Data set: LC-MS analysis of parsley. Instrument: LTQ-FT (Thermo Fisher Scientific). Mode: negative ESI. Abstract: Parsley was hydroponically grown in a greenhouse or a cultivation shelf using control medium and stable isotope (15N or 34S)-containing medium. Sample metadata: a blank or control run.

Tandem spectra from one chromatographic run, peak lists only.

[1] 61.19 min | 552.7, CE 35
- major: 221.9 / 456.4 / 509.2
- moderate: 488.9 / 514.2 / 516.0 / 534.3 / 539.1
- minor: 203.8 / 219.8 / 294.2 / 324.1 / 336.1 / 343.3 / 373.3 / 380.1 / 406.4 / 414.4 / 454.4 / 457.3 / 467.9 / 478.0 / 486.2 / 506.9 / 517.5 / 535.1 / 543.5 / 552.9

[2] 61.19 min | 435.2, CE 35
- major: 339.0 / 389.2 / 399.4 / 400.2 / 415.0 / 417.1
- moderate: 307.3 / 325.3 / 347.3 / 353.4 / 355.3 / 375.0 / 380.7 / 391.2 / 398.3 / 405.4 / 407.1 / 417.9 / 418.6 / 435.0
- minor: 149.1 / 213.1 / 227.3 / 277.0 / 293.6 / 327.5 / 343.1 / 394.1

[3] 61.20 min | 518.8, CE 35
- major: 328.3 / 455.3 / 456.4 / 473.3 / 482.2 / 483.2 / 497.9
- moderate: 324.2 / 377.0 / 429.3 / 436.5 / 446.2 / 472.2 / 475.0 / 479.2 / 501.2 / 518.7
- minor: 274.8 / 312.3 / 342.0 / 355.5 / 391.0 / 423.4 / 444.2 / 454.2 / 476.0 / 481.1 / 505.0

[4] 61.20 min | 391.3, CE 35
- major: 345.1 / 373.1
- moderate: 291.3 / 347.1 / 353.4
- minor: 146.8 / 157.0 / 167.2 / 182.0 / 213.3 / 215.3 / 253.1 / 256.9 / 273.4 / 275.3 / 300.8 / 304.0 / 317.1 / 323.1 / 327.4 / 341.3 / 355.1 / 355.9 / 357.4 / 374.4 / 375.4 / 381.3 / 381.9

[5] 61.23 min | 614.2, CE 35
- major: 472.1 / 500.0 / 568.2 / 595.5
- moderate: 333.2 / 442.2 / 463.1 / 547.9 / 569.2 / 571.0 / 574.9 / 578.0 / 590.8 / 593.5 / 604.1 / 611.9
- minor: 246.9 / 310.9 / 353.4 / 493.6 / 496.3 / 524.0 / 529.6 / 540.0 / 554.4 / 571.7 / 576.3 / 596.9

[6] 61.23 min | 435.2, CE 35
- major: 340.1 / 353.2 / 371.2 / 389.0 / 399.1 / 400.2 / 416.8
- moderate: 172.3 / 317.3 / 335.2 / 339.4 / 349.3 / 351.1 / 372.3 / 373.6 / 387.2 / 391.0 / 398.2 / 405.0 / 413.1 / 417.6 / 425.9
- minor: 245.1 / 289.1 / 301.4 / 314.0 / 363.2 / 426.9

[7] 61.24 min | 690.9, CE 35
- major: 500.3 / 604.6 / 609.2 / 623.4 / 647.1 / 672.5 / 673.3 / 690.7
- moderate: 359.2 / 440.1 / 587.2 / 605.8 / 616.5 / 627.9 / 644.6
- minor: 428.3 / 433.5 / 607.1 / 622.1 / 629.2 / 645.2 / 653.0

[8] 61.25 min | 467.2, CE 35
- major: 353.8 / 371.1 / 420.8 / 449.5
- moderate: 321.1 / 322.0 / 353.2 / 377.9 / 379.8 / 400.2 / 405.0 / 407.5 / 421.5 / 423.0 / 432.0 / 435.5 / 437.5 / 439.5 / 443.6 / 448.0 / 450.2
- minor: 213.2 / 234.1 / 265.4 / 343.1 / 365.1 / 367.5 / 399.3

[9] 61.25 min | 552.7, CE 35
- major: 221.8 / 456.3 / 516.9 / 533.7 / 535.0
- moderate: 203.7 / 282.2 / 454.3 / 457.3 / 529.5
- minor: 219.9 / 257.1 / 261.1 / 272.1 / 361.3 / 378.7 / 388.0 / 398.0 / 442.9 / 450.0 / 455.0 / 480.5 / 484.3 / 485.4 / 507.3 / 514.0 / 530.3 / 537.2

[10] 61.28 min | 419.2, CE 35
- major: 355.3 / 373.3
- moderate: 337.4 / 355.9 / 372.7 / 374.7 / 383.2 / 384.3 / 401.0
- minor: 183.2 / 215.3 / 216.1 / 252.5 / 283.3 / 322.9 / 325.4 / 330.0 / 333.6 / 347.5 / 351.3 / 360.9 / 362.6 / 375.6 / 381.1 / 389.0 / 390.4 / 402.1 / 413.2

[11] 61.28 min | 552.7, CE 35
- major: 221.8 / 456.3
- moderate: 457.2 / 468.3 / 498.4 / 514.0 / 516.4 / 534.4 / 535.1
- minor: 179.9 / 203.9 / 219.9 / 253.1 / 310.2 / 317.0 / 418.9 / 420.0 / 423.2 / 452.5 / 481.2 / 495.0 / 499.4 / 506.4 / 507.3 / 511.9 / 514.6 / 515.4 / 543.4

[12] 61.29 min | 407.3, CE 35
- major: 311.0 / 361.1 / 389.1
- moderate: 343.3
- minor: 215.2 / 293.0 / 311.9 / 327.4 / 329.5 / 363.3 / 371.1 / 372.0 / 387.7 / 390.1 / 392.3
